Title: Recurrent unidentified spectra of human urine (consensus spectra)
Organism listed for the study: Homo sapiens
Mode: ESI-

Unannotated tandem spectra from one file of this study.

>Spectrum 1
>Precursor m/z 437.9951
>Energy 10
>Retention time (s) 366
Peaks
(203.002, 28)
(212.002, 18)
(358.068, 1)
(437.994, 100)

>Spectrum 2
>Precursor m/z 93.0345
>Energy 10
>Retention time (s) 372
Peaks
(92.026, 5)
(92.050, 1)
(92.928, 1)
(93.034, 100)

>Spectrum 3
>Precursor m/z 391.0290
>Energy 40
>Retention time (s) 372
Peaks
(182.028, 100)

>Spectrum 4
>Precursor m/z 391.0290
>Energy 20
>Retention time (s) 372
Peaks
(182.028, 100)
(311.071, 26)
(391.028, 11)

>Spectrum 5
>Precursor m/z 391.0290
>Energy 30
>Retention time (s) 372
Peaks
(182.028, 100)

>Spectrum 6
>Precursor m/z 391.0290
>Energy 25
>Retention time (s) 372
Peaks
(182.028, 100)
(311.071, 6)

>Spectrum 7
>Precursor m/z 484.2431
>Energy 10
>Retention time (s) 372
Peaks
(203.002, 1)
(212.002, 2)
(279.990, 1)
(416.043, 2)
(438.024, 1)
(466.231, 3)
(484.242, 100)

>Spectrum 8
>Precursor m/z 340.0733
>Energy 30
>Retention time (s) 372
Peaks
(165.042, 100)

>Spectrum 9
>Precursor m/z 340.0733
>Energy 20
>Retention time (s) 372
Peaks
(165.042, 100)

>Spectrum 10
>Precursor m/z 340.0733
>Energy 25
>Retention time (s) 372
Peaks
(165.042, 100)

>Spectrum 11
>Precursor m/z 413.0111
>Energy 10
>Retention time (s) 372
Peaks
(212.002, 1)
(283.967, 32)
(413.010, 100)

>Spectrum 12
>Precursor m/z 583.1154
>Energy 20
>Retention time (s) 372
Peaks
(212.002, 17)
(279.019, 12)
(401.056, 100)

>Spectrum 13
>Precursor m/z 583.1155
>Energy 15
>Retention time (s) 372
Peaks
(212.002, 15)
(401.056, 100)
(583.114, 13)

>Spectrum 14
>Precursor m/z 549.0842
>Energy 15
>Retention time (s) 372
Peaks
(203.002, 3)
(212.002, 100)

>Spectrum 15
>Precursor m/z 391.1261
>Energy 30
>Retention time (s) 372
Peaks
(73.040, 5)
(96.959, 18)
(110.024, 11)
(113.024, 5)
(119.049, 31)
(127.869, 5)
(153.030, 5)
(160.841, 6)
(162.838, 30)
(166.061, 8)
(180.066, 20)
(193.098, 12)
(210.051, 6)
(211.035, 9)
(232.874, 15)
(237.088, 12)
(254.856, 4)
(270.828, 30)
(273.088, 12)
(317.077, 100)
(318.081, 13)
(391.125, 12)

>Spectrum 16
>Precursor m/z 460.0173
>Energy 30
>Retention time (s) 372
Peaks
(59.013, 3)
(85.028, 9)
(95.013, 6)
(96.959, 41)
(113.023, 41)
(152.995, 10)
(164.034, 100)
(165.038, 6)
(175.024, 13)
(192.981, 3)
(254.856, 4)
(270.829, 3)
(283.985, 4)
(298.069, 9)
(340.067, 13)

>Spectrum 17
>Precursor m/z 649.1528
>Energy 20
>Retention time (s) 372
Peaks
(193.034, 4)
(324.072, 100)
(325.075, 7)

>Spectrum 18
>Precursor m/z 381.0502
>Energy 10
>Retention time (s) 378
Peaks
(381.050, 100)

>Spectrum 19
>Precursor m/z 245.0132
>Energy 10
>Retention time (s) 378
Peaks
(165.056, 4)
(209.043, 1)
(245.013, 100)

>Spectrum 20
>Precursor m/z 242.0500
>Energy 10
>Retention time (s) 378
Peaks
(124.007, 2)
(174.956, 2)
(242.049, 100)

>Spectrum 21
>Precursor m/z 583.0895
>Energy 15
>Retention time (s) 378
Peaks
(212.002, 100)

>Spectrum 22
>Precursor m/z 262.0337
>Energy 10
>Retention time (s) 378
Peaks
(145.061, 4)
(172.940, 2)
(192.981, 3)
(194.046, 100)
(195.049, 9)
(208.882, 2)
(216.028, 71)
(217.031, 6)
(262.033, 43)

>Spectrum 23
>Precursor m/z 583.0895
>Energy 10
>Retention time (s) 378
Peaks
(212.002, 100)

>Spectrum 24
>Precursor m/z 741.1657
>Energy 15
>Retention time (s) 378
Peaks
(194.046, 4)
(370.078, 100)

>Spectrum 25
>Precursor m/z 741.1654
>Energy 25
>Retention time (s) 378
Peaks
(113.024, 12)
(150.056, 2)
(175.025, 6)
(194.046, 100)
(370.078, 92)

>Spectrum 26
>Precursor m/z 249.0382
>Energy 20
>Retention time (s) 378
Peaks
(59.013, 2)
(121.029, 52)
(122.032, 3)
(127.001, 2)
(168.889, 46)
(180.912, 3)
(181.050, 100)
(182.053, 9)
(185.022, 8)
(203.032, 23)
(204.036, 2)
(249.038, 2)

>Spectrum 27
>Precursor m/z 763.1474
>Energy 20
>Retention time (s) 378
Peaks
(216.028, 6)
(370.078, 5)
(392.060, 100)

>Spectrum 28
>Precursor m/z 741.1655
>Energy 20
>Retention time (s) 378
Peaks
(113.024, 3)
(175.025, 2)
(194.046, 25)
(370.078, 100)

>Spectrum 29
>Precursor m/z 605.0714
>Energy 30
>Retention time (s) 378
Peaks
(80.965, 2)
(113.024, 4)
(194.046, 31)
(212.002, 100)
(216.028, 6)
(370.078, 7)
(392.060, 5)

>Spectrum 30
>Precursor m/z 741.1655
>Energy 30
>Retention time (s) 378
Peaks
(113.024, 10)
(150.056, 6)
(175.025, 3)
(194.046, 100)
(370.078, 25)
